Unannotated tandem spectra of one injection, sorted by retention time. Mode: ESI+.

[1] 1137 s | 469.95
peaks <- data.frame(productMz = c(467.2043, 461.1731, 457.2441, 457.2381, 457.2321, 457.2201, 457.2141, 455.2020, 445.2379, 445.2290, 445.2231, 445.2142, 441.2183, 439.2123, 439.1888, 439.1358, 439.1270, 439.1182, 279.0258, 279.0211, 278.0230, 278.0160, 252.0377, 234.0306, 207.0887, 184.0953, 165.0884, 115.0737),
  I = c(88, 76, 136, 186, 136, 116, 116, 93, 82, 110, 117, 92, 77, 79, 82, 89, 158, 83, 81, 103, 828, 999, 120, 83, 360, 233, 110, 109))

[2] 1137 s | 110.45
peaks <- data.frame(productMz = c(105.0679, 103.0516, 98.9586, 91.0524, 81.9368, 81.0674, 80.0480, 79.0525, 77.0372, 72.9358, 71.9297, 71.9262, 70.0631, 67.9350, 67.0515, 65.0378, 64.9258, 62.9278, 60.9841, 59.9286, 59.0709, 58.0642, 57.9338, 56.9411, 55.9328, 55.0523, 53.0367, 51.0216),
  I = c(98, 44, 45, 241, 820, 50, 44, 136, 275, 436, 63, 48, 47, 49, 85, 138, 51, 152, 54, 123, 288, 999, 305, 148, 823, 96, 94, 153))

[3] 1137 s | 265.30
peaks <- data.frame(productMz = c(193.0984, 187.1096, 185.0929, 173.0930, 171.1149, 169.1008, 169.0972, 169.0953, 159.1151, 159.0797, 157.0974, 155.0856, 145.0992, 143.0854, 143.0820, 142.0729, 141.0673, 133.1010, 131.0841, 129.0683, 128.0606, 119.0839, 117.0687, 107.0864, 107.0835, 105.0679, 93.0675, 91.0537),
  I = c(435, 470, 470, 445, 656, 498, 450, 450, 488, 487, 832, 425, 716, 612, 739, 517, 466, 553, 766, 541, 568, 851, 452, 496, 584, 999, 432, 483))

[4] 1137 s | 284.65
peaks <- data.frame(productMz = c(197.1302, 196.1183, 195.1150, 183.1138, 173.1318, 173.0930, 171.1131, 169.0990, 161.0958, 160.0604, 159.1116, 159.0797, 157.1027, 157.0992, 145.1026, 145.0975, 143.0854, 143.0820, 135.0794, 133.0994, 132.0632, 131.0841, 131.0809, 121.0993, 119.0839, 107.0835, 105.0679, 93.0689),
  I = c(600, 575, 509, 588, 595, 529, 561, 635, 531, 546, 592, 616, 649, 790, 585, 775, 580, 659, 560, 606, 522, 599, 622, 810, 786, 560, 999, 519))

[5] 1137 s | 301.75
peaks <- data.frame(productMz = c(299.1669, 295.1327, 295.1231, 295.1183, 265.1190, 211.1103, 197.1282, 195.1169, 193.1003, 183.1138, 169.0990, 157.0992, 155.0838, 149.0919, 145.0992, 145.0958, 143.0837, 133.0994, 131.0841, 129.0667, 119.0839, 117.0672, 107.0835, 105.0708, 105.0679, 95.0828, 93.0689, 81.0686),
  I = c(324, 421, 999, 849, 534, 468, 431, 330, 350, 360, 409, 582, 361, 376, 535, 335, 379, 594, 633, 344, 499, 323, 452, 375, 435, 347, 343, 330))

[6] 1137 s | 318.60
peaks <- data.frame(productMz = c(315.1911, 311.1713, 311.1638, 265.1213, 265.1167, 237.1227, 233.1616, 225.1267, 213.1264, 199.1102, 197.1302, 183.1119, 173.0930, 159.0797, 157.1009, 157.0974, 155.0856, 147.0795, 145.1026, 145.0992, 131.0809, 119.0823, 109.0640, 107.0835, 105.0679, 91.0524, 86.0955, 86.0929),
  I = c(446, 454, 436, 876, 709, 453, 594, 491, 441, 620, 449, 525, 561, 622, 448, 559, 452, 473, 444, 911, 440, 630, 507, 528, 771, 999, 871, 830))

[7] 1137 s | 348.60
peaks <- data.frame(productMz = c(343.1495, 257.1540, 245.1274, 199.1142, 188.0922, 175.1121, 173.0911, 171.1131, 169.0990, 161.0940, 159.1169, 159.1133, 159.0779, 157.0974, 147.0795, 145.1009, 145.0975, 143.0820, 137.0593, 135.0794, 133.0994, 131.0841, 121.1008, 121.0622, 119.0869, 119.0839, 107.0850, 105.0679),
  I = c(351, 350, 359, 380, 999, 364, 361, 400, 342, 418, 452, 351, 334, 518, 334, 390, 431, 418, 332, 541, 418, 506, 496, 460, 546, 571, 358, 445))

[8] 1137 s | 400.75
peaks <- data.frame(productMz = c(213.0321, 189.0947, 188.0922, 162.1113, 106.0271),
  I = c(328, 57, 999, 42, 120))

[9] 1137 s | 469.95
peaks <- data.frame(productMz = c(457.2531, 457.2411, 457.2321, 457.2261, 457.2141, 453.1974, 446.2309, 445.2409, 445.2350, 445.2291, 445.2231, 441.1977, 439.2094, 439.1418, 439.1359, 439.1270, 439.1182, 279.0258, 279.0211, 279.0141, 278.0184, 252.0422, 234.0285, 211.1429, 208.0961, 207.0888, 184.0934, 165.0885),
  I = c(62, 120, 111, 97, 73, 70, 61, 92, 123, 106, 109, 62, 68, 80, 71, 105, 78, 73, 126, 63, 999, 124, 72, 60, 72, 493, 245, 61))

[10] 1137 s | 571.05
peaks <- data.frame(productMz = c(559.2464, 555.2364, 547.1940, 543.2472, 543.2243, 541.2367, 539.2006, 533.2157, 531.2335, 530.2083, 529.2518, 529.2390, 527.2449, 527.2191, 524.2255, 523.2455, 521.3333, 521.3205, 521.3109, 521.1987, 517.2416, 517.2256, 517.1841, 516.2108, 515.2575, 515.1523, 513.2549, 513.2041),
  I = c(534, 579, 622, 633, 594, 555, 636, 574, 535, 548, 540, 637, 588, 549, 528, 529, 693, 789, 607, 535, 632, 999, 607, 525, 599, 556, 536, 608))

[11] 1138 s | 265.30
peaks <- data.frame(productMz = c(199.1102, 195.1150, 183.1157, 173.0985, 169.0990, 161.0958, 161.0922, 159.1098, 159.0779, 157.0974, 155.0856, 155.0821, 145.1009, 145.0975, 143.0837, 142.0746, 135.0778, 133.1010, 131.0841, 129.0683, 121.0622, 119.0839, 117.0687, 107.0835, 105.0708, 105.0679, 93.0661, 91.0524),
  I = c(578, 473, 506, 462, 566, 610, 474, 518, 488, 861, 532, 615, 766, 893, 999, 561, 540, 499, 769, 667, 638, 865, 495, 625, 906, 937, 537, 511))

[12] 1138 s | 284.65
peaks <- data.frame(productMz = c(211.1124, 197.1302, 195.1169, 185.0948, 173.0948, 173.0911, 169.1008, 161.0958, 160.0568, 159.0797, 157.0974, 147.1118, 145.0992, 145.0958, 143.0837, 135.0794, 133.1026, 133.0994, 132.0680, 131.0841, 131.0809, 129.0667, 121.1008, 121.0637, 119.0839, 107.0850, 105.0708, 105.0665),
  I = c(559, 583, 564, 655, 697, 639, 712, 603, 594, 780, 819, 555, 720, 727, 649, 661, 570, 640, 560, 758, 565, 612, 603, 583, 999, 724, 702, 891))

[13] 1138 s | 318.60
peaks <- data.frame(productMz = c(315.2011, 315.1662, 265.1190, 211.1083, 199.1459, 185.0929, 183.1138, 175.1084, 173.1299, 171.1131, 169.1008, 161.0940, 159.0797, 157.0992, 149.0954, 145.1009, 145.0958, 143.0837, 137.0560, 135.0778, 131.0841, 119.0854, 119.0823, 107.0821, 105.0679, 93.0675, 91.0524, 86.0942),
  I = c(647, 684, 981, 619, 674, 714, 654, 608, 749, 794, 707, 885, 702, 941, 634, 656, 950, 841, 651, 653, 999, 845, 812, 778, 824, 651, 942, 640))

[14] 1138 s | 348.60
peaks <- data.frame(productMz = c(223.1070, 215.1046, 195.1150, 188.0922, 188.0883, 187.1077, 175.1084, 173.0948, 171.1168, 161.0940, 161.0904, 159.1151, 159.0779, 157.1027, 157.0974, 145.0975, 143.0854, 135.0778, 133.0994, 131.0825, 123.0771, 121.0622, 119.0839, 109.0655, 109.0626, 107.0850, 107.0821, 105.0679),
  I = c(385, 330, 326, 999, 817, 331, 334, 599, 373, 357, 314, 379, 343, 352, 450, 565, 383, 584, 406, 402, 342, 335, 507, 320, 354, 361, 372, 450))

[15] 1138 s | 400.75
peaks <- data.frame(productMz = c(213.0321, 189.0928, 188.0922, 162.1113, 106.0271),
  I = c(273, 55, 999, 37, 100))

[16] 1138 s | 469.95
peaks <- data.frame(productMz = c(461.2274, 461.1731, 457.2501, 457.2381, 457.2321, 457.2111, 457.2051, 451.2061, 445.2350, 445.2291, 445.2231, 445.2172, 439.2006, 439.1270, 439.1182, 279.0235, 279.0165, 278.0184, 252.0399, 252.0332, 234.0285, 211.1450, 211.1409, 208.0941, 208.0900, 207.0888, 184.0954, 165.0867),
  I = c(63, 65, 67, 108, 116, 88, 61, 61, 160, 142, 126, 102, 62, 105, 74, 102, 98, 999, 119, 67, 74, 68, 67, 100, 69, 660, 251, 60))

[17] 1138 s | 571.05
peaks <- data.frame(productMz = c(569.2440, 559.2365, 559.2298, 557.2330, 557.2230, 555.2166, 551.2079, 549.2353, 545.2090, 543.2472, 539.2299, 535.2242, 535.1950, 533.1930, 531.2206, 529.2390, 529.2260, 527.1933, 521.3301, 521.3173, 521.2179, 517.2448, 515.2288, 515.2161, 515.1970, 513.2454, 513.2009, 271.0517),
  I = c(664, 556, 650, 571, 647, 545, 544, 567, 595, 600, 663, 684, 541, 607, 633, 561, 581, 693, 999, 883, 620, 534, 548, 574, 573, 532, 641, 625))

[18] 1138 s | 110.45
peaks <- data.frame(productMz = c(105.0723, 105.0665, 91.0551, 91.0524, 81.9368, 81.0699, 81.0674, 80.0480, 79.0538, 77.0372, 72.9358, 71.9286, 70.0643, 67.0538, 67.0515, 65.0378, 64.9269, 62.9278, 60.9852, 59.9286, 59.0720, 58.0642, 57.9338, 56.9411, 55.9339, 55.0523, 53.0377, 51.0216),
  I = c(53, 79, 181, 182, 760, 47, 54, 59, 114, 257, 405, 84, 53, 72, 71, 162, 56, 164, 40, 125, 264, 920, 327, 159, 999, 96, 94, 119))

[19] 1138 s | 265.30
peaks <- data.frame(productMz = c(213.1264, 199.1102, 197.1302, 185.0987, 173.0948, 171.1168, 169.0972, 161.0904, 159.0797, 157.1027, 157.0974, 155.0856, 155.0821, 147.0812, 145.0992, 143.0837, 142.0762, 135.0778, 133.0994, 131.0825, 129.0683, 119.0839, 117.0672, 107.0821, 105.0680, 93.0662, 91.0537, 91.0511),
  I = c(460, 395, 462, 413, 409, 600, 624, 400, 570, 638, 801, 513, 588, 463, 756, 916, 420, 418, 491, 756, 547, 999, 498, 613, 739, 447, 497, 522))

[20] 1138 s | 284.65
peaks <- data.frame(productMz = c(185.0948, 173.0930, 171.1186, 171.1150, 161.0940, 160.0604, 159.1133, 159.0779, 157.1045, 157.1009, 157.0957, 147.0795, 145.1026, 145.0992, 143.0837, 135.0811, 135.0778, 133.0994, 132.0632, 131.0825, 123.0786, 119.0824, 109.0640, 107.0835, 105.0680, 95.0855, 93.0675, 91.0524),
  I = c(420, 459, 420, 459, 516, 419, 476, 532, 458, 636, 508, 414, 439, 731, 493, 442, 427, 452, 529, 590, 478, 878, 427, 544, 999, 437, 455, 482))

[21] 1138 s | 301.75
peaks <- data.frame(productMz = c(299.1621, 295.1255, 295.1183, 265.1190, 265.1145, 225.1225, 199.1082, 197.1322, 195.1150, 193.0984, 183.1138, 181.0961, 179.0822, 173.0911, 171.1168, 171.0782, 169.1008, 169.0972, 159.0779, 157.1009, 143.0837, 135.0778, 133.0994, 131.0825, 119.0839, 107.0850, 107.0821, 105.0680),
  I = c(403, 690, 999, 823, 424, 402, 396, 364, 369, 369, 374, 373, 382, 491, 440, 415, 384, 375, 421, 535, 412, 379, 370, 479, 497, 412, 400, 581))

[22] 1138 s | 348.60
peaks <- data.frame(productMz = c(343.1495, 331.1504, 197.1302, 195.1111, 188.0961, 188.0903, 187.1116, 187.1077, 175.1121, 173.0967, 171.1150, 161.0958, 157.0992, 149.0954, 147.0778, 145.1009, 145.0975, 143.0837, 135.0795, 133.0994, 131.0841, 121.1008, 119.0854, 119.0824, 109.0640, 107.0850, 107.0821, 105.0694),
  I = c(421, 470, 410, 404, 893, 999, 420, 432, 459, 536, 428, 432, 628, 451, 559, 437, 459, 411, 466, 469, 563, 444, 507, 522, 469, 511, 419, 444))

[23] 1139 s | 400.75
peaks <- data.frame(productMz = c(213.0321, 189.0948, 188.0922, 162.1131, 162.1095, 106.0271),
  I = c(268, 46, 999, 41, 39, 100))

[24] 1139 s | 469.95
peaks <- data.frame(productMz = c(459.2036, 457.2532, 457.2412, 457.2321, 457.2202, 455.1901, 445.2469, 445.2321, 445.2202, 445.2084, 443.2170, 443.2022, 439.1506, 439.1300, 439.1241, 439.1153, 279.0188, 278.0184, 252.0399, 252.0355, 234.0307, 211.1450, 208.0921, 207.0908, 184.0973, 184.0935, 165.0903, 115.0737),
  I = c(87, 72, 115, 126, 107, 73, 95, 210, 119, 97, 84, 75, 88, 122, 110, 77, 103, 999, 114, 117, 73, 72, 99, 641, 207, 243, 71, 75))

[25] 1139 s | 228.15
peaks <- data.frame(productMz = c(205.1579, 159.1151, 157.0992, 155.0821, 147.0778, 145.1026, 145.0975, 143.0837, 142.0762, 141.0673, 135.0795, 133.1010, 131.0841, 131.0809, 129.0683, 128.0607, 121.1008, 119.0824, 117.0672, 115.0541, 107.0821, 105.0694, 93.0689, 91.0564, 91.0524, 81.0674, 79.0538, 77.0372),
  I = c(685, 355, 596, 395, 381, 504, 642, 609, 532, 404, 386, 388, 693, 538, 665, 494, 346, 815, 520, 394, 507, 999, 546, 482, 769, 373, 468, 355))

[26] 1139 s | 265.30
peaks <- data.frame(productMz = c(213.0895, 183.1157, 173.0948, 171.1113, 169.0990, 161.0958, 159.1151, 159.0779, 157.0992, 155.0821, 149.0954, 147.0812, 145.1009, 143.0837, 142.0746, 133.0994, 131.0873, 131.0825, 129.0683, 128.0622, 119.0854, 119.0824, 117.0672, 107.0835, 105.0665, 91.0551, 91.0524, 81.0686),
  I = c(528, 534, 471, 572, 787, 539, 740, 478, 784, 589, 466, 477, 857, 828, 735, 581, 569, 832, 744, 569, 710, 813, 583, 515, 999, 490, 536, 600))

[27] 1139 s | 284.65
peaks <- data.frame(productMz = c(187.1096, 173.0948, 173.0911, 171.1131, 169.0990, 161.0922, 157.0974, 147.0829, 147.0778, 145.0975, 143.0837, 142.0746, 135.0795, 135.0762, 133.0961, 131.0857, 131.0825, 129.0667, 128.0591, 121.0993, 121.0638, 119.0854, 119.0824, 109.0626, 107.0835, 105.0694, 105.0665, 91.0497),
  I = c(548, 622, 547, 677, 617, 643, 998, 603, 603, 787, 922, 534, 632, 602, 523, 606, 720, 739, 554, 590, 563, 873, 999, 587, 619, 657, 939, 551))

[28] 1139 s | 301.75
peaks <- data.frame(productMz = c(299.1670, 297.1501, 295.1207, 281.1522, 265.1236, 265.1145, 223.1070, 211.1062, 199.1102, 195.1130, 185.0948, 183.1157, 173.0967, 171.1113, 161.0940, 159.1133, 157.1009, 155.0821, 147.0795, 145.0975, 143.0821, 133.0978, 131.0825, 121.1008, 119.0839, 107.0835, 105.0680, 85.0268),
  I = c(662, 601, 889, 566, 947, 779, 667, 553, 667, 661, 591, 759, 651, 657, 623, 755, 899, 612, 607, 986, 881, 593, 753, 607, 787, 735, 999, 650))

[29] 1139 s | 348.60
peaks <- data.frame(productMz = c(329.1759, 225.1246, 209.1282, 199.1102, 188.0903, 187.1077, 185.0929, 183.1119, 173.0930, 171.1131, 161.0940, 157.1027, 157.0974, 149.0920, 147.0812, 145.0992, 143.0837, 135.0778, 133.1026, 133.0978, 131.0841, 121.0638, 119.0839, 109.0611, 107.0835, 105.0665, 93.0675, 91.0511),
  I = c(519, 593, 555, 522, 999, 558, 645, 516, 706, 735, 735, 656, 738, 587, 549, 723, 615, 715, 558, 722, 765, 656, 884, 564, 792, 671, 628, 560))

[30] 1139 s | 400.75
peaks <- data.frame(productMz = c(213.0321, 189.0986, 189.0948, 188.0922, 162.1113, 106.0271),
  I = c(266, 43, 53, 999, 44, 112))

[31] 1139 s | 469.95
peaks <- data.frame(productMz = c(467.2166, 465.1735, 459.1915, 457.2382, 455.2111, 453.2124, 446.2339, 445.2350, 441.2655, 441.2065, 440.2075, 439.2124, 439.1918, 439.1389, 435.1762, 433.2133, 279.0188, 278.0208, 252.0377, 208.0900, 207.0908, 184.0954, 133.0994),
  I = c(133, 94, 86, 151, 118, 100, 99, 246, 87, 127, 88, 89, 89, 125, 110, 90, 117, 999, 126, 101, 640, 216, 90))

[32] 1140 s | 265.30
peaks <- data.frame(productMz = c(199.1081, 185.0928, 173.0947, 171.1167, 169.0989, 161.0957, 159.1168, 159.0814, 157.1008, 155.0838, 147.0794, 145.0992, 143.0870, 143.0836, 133.0993, 131.0824, 129.0682, 121.0992, 119.0823, 117.0701, 107.0835, 105.0722, 105.0665, 95.0827, 93.0675, 91.0537, 91.0510, 55.0533),
  I = c(390, 408, 510, 456, 538, 399, 422, 391, 999, 409, 511, 664, 518, 648, 455, 660, 583, 440, 805, 484, 520, 467, 794, 403, 477, 440, 436, 397))

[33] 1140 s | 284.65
peaks <- data.frame(productMz = c(195.1168, 187.1095, 183.1175, 173.0929, 171.1185, 171.1149, 161.0939, 159.1150, 159.0796, 157.0991, 155.0838, 147.0794, 145.0992, 143.0853, 135.0794, 133.0993, 132.0631, 131.0840, 131.0808, 129.0666, 119.0823, 107.0864, 107.0835, 105.0693, 105.0665, 93.0675, 91.0550, 91.0524),
  I = c(478, 502, 478, 511, 476, 491, 511, 452, 482, 997, 675, 490, 667, 673, 605, 478, 459, 503, 566, 454, 999, 555, 611, 666, 857, 506, 460, 498))

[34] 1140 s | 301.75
peaks <- data.frame(productMz = c(239.1417, 195.1168, 195.1129, 173.0947, 173.0910, 171.1130, 169.1025, 161.0975, 161.0939, 159.1168, 159.1133, 159.0796, 157.1026, 157.0973, 155.0838, 145.0992, 143.0836, 135.0777, 133.1009, 133.0977, 131.0840, 121.0621, 119.0823, 107.0835, 105.0693, 105.0650, 86.0942, 85.0280),
  I = c(601, 606, 591, 740, 573, 679, 577, 568, 767, 569, 773, 590, 559, 789, 564, 843, 670, 677, 732, 669, 798, 599, 999, 570, 884, 720, 606, 797))

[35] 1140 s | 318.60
peaks <- data.frame(productMz = c(315.1635, 265.1189, 251.1402, 209.1301, 199.1081, 187.1095, 185.0947, 183.1137, 173.0947, 161.0921, 159.1150, 159.0778, 157.1008, 157.0973, 145.0992, 143.0820, 135.0777, 133.1009, 133.0977, 131.0856, 121.0992, 121.0590, 119.0823, 109.0625, 107.0835, 105.0679, 91.0524, 86.0955),
  I = c(765, 667, 704, 592, 623, 608, 813, 599, 752, 804, 658, 836, 840, 756, 999, 617, 614, 594, 614, 642, 772, 584, 823, 561, 573, 785, 659, 719))

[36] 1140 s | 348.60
peaks <- data.frame(productMz = c(329.1783, 201.1239, 199.1121, 195.1129, 187.1134, 187.1076, 185.0928, 173.0947, 171.1130, 161.0975, 161.0939, 157.1044, 157.0991, 147.0794, 145.0992, 145.0958, 143.0836, 135.0794, 135.0761, 133.0993, 131.0840, 123.0770, 121.0992, 121.0637, 119.0838, 109.0625, 107.0864, 105.0679),
  I = c(598, 587, 675, 579, 586, 719, 576, 653, 661, 651, 661, 655, 999, 711, 941, 716, 579, 856, 679, 692, 756, 616, 634, 649, 781, 658, 635, 708))

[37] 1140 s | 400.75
peaks <- data.frame(productMz = c(389.2519, 389.2436, 387.1745, 265.1212, 213.0299, 189.1024, 189.0966, 189.0927, 188.0940, 173.0947, 162.1112, 157.1026, 145.0992, 145.0907, 135.0777, 121.0992, 119.0823, 109.0625, 107.0849, 106.0270),
  I = c(31, 33, 32, 33, 297, 37, 61, 67, 999, 30, 62, 38, 30, 31, 39, 32, 40, 33, 30, 152))

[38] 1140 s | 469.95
peaks <- data.frame(productMz = c(461.2272, 461.2000, 458.2471, 457.2499, 457.2409, 457.2289, 455.2198, 453.2061, 453.1823, 451.2268, 447.2009, 447.1772, 445.2437, 445.2377, 445.2318, 445.2259, 445.2170, 443.1931, 441.1974, 439.1768, 437.2108, 435.1964, 435.1291, 278.0206, 207.0967, 207.0907, 184.0972, 184.0934),
  I = c(295, 204, 239, 228, 359, 271, 204, 201, 204, 197, 212, 214, 207, 216, 315, 305, 245, 210, 197, 231, 209, 233, 198, 999, 317, 778, 287, 245))

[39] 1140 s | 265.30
peaks <- data.frame(productMz = c(187.1076, 185.1291, 173.0966, 171.1149, 169.0989, 161.0957, 159.1168, 159.1115, 157.0991, 155.0820, 145.1025, 145.0992, 145.0958, 143.0870, 143.0836, 133.1009, 133.0977, 131.0824, 129.0666, 123.0786, 119.0838, 119.0807, 107.0849, 107.0806, 105.0722, 105.0665, 91.0537, 79.0525),
  I = c(503, 506, 468, 503, 513, 440, 621, 460, 668, 427, 524, 801, 653, 570, 999, 466, 457, 673, 654, 423, 870, 649, 483, 435, 444, 893, 464, 425))

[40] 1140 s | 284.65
peaks <- data.frame(productMz = c(266.9989, 199.1081, 195.1168, 187.1095, 185.1329, 183.1137, 169.0989, 161.0921, 159.1150, 159.0778, 157.0991, 157.0956, 147.0794, 145.0992, 143.0820, 135.0761, 133.0993, 133.0961, 132.0615, 131.0840, 129.0698, 121.0992, 119.0853, 119.0823, 107.0820, 105.0679, 91.0524, 81.0673),
  I = c(546, 643, 571, 542, 517, 549, 619, 516, 527, 619, 874, 773, 662, 711, 999, 601, 560, 524, 520, 712, 653, 528, 868, 839, 769, 967, 560, 657))

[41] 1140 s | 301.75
peaks <- data.frame(productMz = c(300.1972, 300.1924, 299.1668, 209.1301, 199.1101, 197.1301, 173.0947, 171.1149, 171.1112, 169.0971, 161.0939, 159.1168, 157.1026, 157.0991, 157.0956, 145.0992, 143.0853, 143.0786, 133.0993, 131.0872, 131.0840, 121.0977, 119.0853, 119.0823, 109.0625, 105.0679, 86.0942, 85.0254),
  I = c(379, 450, 442, 373, 451, 386, 453, 376, 425, 394, 397, 387, 392, 502, 451, 561, 373, 452, 382, 374, 402, 420, 494, 516, 398, 519, 999, 502))

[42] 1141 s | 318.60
peaks <- data.frame(productMz = c(315.1586, 213.1263, 199.1101, 197.1340, 193.1003, 187.1134, 185.0928, 183.1137, 173.0947, 171.1130, 171.0781, 157.1026, 157.0973, 155.0820, 147.0777, 145.0992, 143.0853, 143.0803, 135.0777, 133.0977, 131.0840, 121.0977, 121.0621, 119.0838, 107.0835, 107.0806, 105.0693, 86.0955),
  I = c(497, 459, 449, 462, 465, 482, 508, 654, 560, 519, 454, 490, 486, 456, 583, 634, 506, 467, 451, 460, 711, 599, 499, 823, 649, 454, 736, 999))

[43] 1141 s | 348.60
peaks <- data.frame(productMz = c(343.1571, 225.1224, 213.1263, 201.1259, 199.1081, 185.0928, 173.0947, 171.1149, 161.0957, 159.1168, 159.0778, 157.0991, 149.0970, 149.0919, 145.0992, 143.0853, 135.0777, 133.1026, 133.0993, 131.0840, 123.0786, 121.0992, 121.0621, 119.0853, 119.0823, 109.0640, 107.0849, 105.0679),
  I = c(618, 700, 699, 593, 637, 671, 837, 758, 798, 651, 686, 794, 653, 617, 803, 598, 886, 612, 800, 778, 633, 852, 783, 990, 886, 743, 999, 923))

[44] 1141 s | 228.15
peaks <- data.frame(productMz = c(171.1148, 159.1132, 157.1008, 157.0973, 155.0820, 145.1025, 145.0991, 143.0836, 142.0762, 141.0672, 133.0993, 131.0840, 129.0698, 129.0666, 128.0637, 128.0606, 121.0652, 121.0621, 119.0838, 117.0701, 117.0671, 115.0525, 107.0849, 105.0693, 93.0675, 91.0523, 81.0686, 79.0512),
  I = c(388, 351, 501, 503, 467, 411, 669, 573, 350, 446, 448, 636, 502, 516, 381, 540, 351, 398, 806, 381, 436, 449, 403, 999, 527, 932, 400, 493))

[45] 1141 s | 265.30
peaks <- data.frame(productMz = c(199.1101, 197.1301, 187.1095, 183.1175, 171.1148, 171.1112, 169.0989, 159.1168, 159.1132, 159.0778, 157.0991, 157.0956, 156.0907, 155.0855, 155.0820, 145.0975, 143.0836, 141.0689, 133.1009, 133.0977, 131.0824, 129.0666, 119.0823, 117.0701, 107.0835, 105.0679, 91.0537, 91.0510),
  I = c(475, 515, 539, 440, 631, 509, 510, 570, 548, 572, 948, 652, 447, 520, 499, 807, 800, 533, 583, 484, 623, 587, 939, 475, 453, 999, 691, 438))

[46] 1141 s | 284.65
peaks <- data.frame(productMz = c(213.0893, 197.1281, 187.1076, 183.1137, 181.0960, 175.1101, 173.0966, 171.1167, 169.1007, 169.0970, 159.1150, 157.0991, 147.0811, 147.0777, 145.0975, 143.0853, 143.0820, 135.0777, 133.1025, 133.0993, 131.0856, 131.0824, 129.0682, 121.0621, 119.0823, 107.0849, 105.0679, 91.0510),
  I = c(457, 459, 479, 477, 514, 544, 486, 506, 590, 485, 633, 818, 462, 647, 810, 572, 516, 539, 516, 452, 735, 720, 508, 457, 999, 542, 800, 600))

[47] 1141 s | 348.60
peaks <- data.frame(productMz = c(345.1625, 213.1242, 195.1129, 187.1095, 185.0928, 183.1137, 181.0979, 173.0947, 169.0970, 161.0939, 159.1150, 159.0760, 157.1008, 157.0973, 149.0936, 147.1168, 147.0777, 145.1008, 143.0836, 135.0810, 135.0777, 133.0977, 131.0856, 131.0824, 119.0838, 109.0625, 107.0835, 105.0679),
  I = c(567, 541, 541, 584, 571, 551, 538, 760, 548, 526, 731, 523, 662, 639, 633, 526, 612, 760, 681, 626, 721, 811, 701, 539, 912, 669, 651, 999))

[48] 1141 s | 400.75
peaks <- data.frame(productMz = c(395.1907, 389.2491, 389.2435, 389.2380, 385.1716, 385.1606, 383.1766, 375.1642, 373.1655, 373.1492, 213.0381, 213.0299, 189.0927, 188.0921, 177.0886, 173.1298, 173.0910, 161.0975, 161.0939, 159.1150, 157.0991, 145.0991, 135.0794, 123.0785, 121.0637, 119.0838, 107.0835, 106.0256),
  I = c(193, 208, 246, 202, 152, 156, 180, 151, 187, 154, 183, 365, 154, 999, 150, 151, 178, 205, 168, 206, 172, 182, 183, 153, 162, 181, 174, 166))

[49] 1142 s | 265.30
peaks <- data.frame(productMz = c(199.1101, 181.0979, 173.0966, 173.0929, 171.1148, 169.1007, 161.0939, 159.1150, 159.0814, 157.0991, 155.0855, 147.0777, 145.0975, 143.0870, 143.0820, 135.0777, 133.0977, 131.0872, 131.0824, 129.0666, 128.0590, 119.0853, 119.0823, 117.0671, 107.0820, 105.0679, 91.0523, 79.0525),
  I = c(529, 467, 471, 426, 621, 496, 485, 491, 489, 999, 600, 490, 740, 633, 749, 461, 490, 512, 655, 560, 465, 758, 863, 480, 472, 870, 578, 492))

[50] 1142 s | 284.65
peaks <- data.frame(productMz = c(199.1101, 187.1095, 181.0979, 173.0966, 171.1130, 169.1007, 161.0957, 159.1168, 157.0991, 155.0872, 155.0820, 149.0953, 145.0991, 143.0836, 133.1009, 133.0961, 131.0840, 129.0682, 121.1007, 121.0621, 119.0823, 109.0640, 107.0849, 107.0820, 105.0708, 105.0679, 95.0827, 91.0537),
  I = c(454, 481, 501, 456, 614, 466, 461, 440, 589, 559, 460, 441, 599, 747, 546, 457, 558, 459, 454, 473, 988, 462, 480, 475, 710, 999, 437, 611))

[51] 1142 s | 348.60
peaks <- data.frame(productMz = c(329.1706, 223.1111, 211.1122, 187.1114, 173.0966, 173.0910, 171.1130, 169.0989, 159.1168, 159.1132, 159.0796, 157.0991, 147.0794, 145.0991, 135.0777, 133.1009, 133.0961, 131.0856, 131.0824, 123.0785, 121.0652, 121.0621, 119.0869, 119.0838, 107.0849, 107.0806, 105.0693, 105.0650),
  I = c(561, 564, 614, 875, 995, 596, 549, 583, 617, 596, 570, 736, 607, 787, 821, 651, 643, 614, 684, 837, 635, 635, 604, 999, 741, 594, 666, 600))

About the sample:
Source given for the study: Water
Material: river water passive sampler extract
Method: in-house method, reversed-phase LC-HRMS
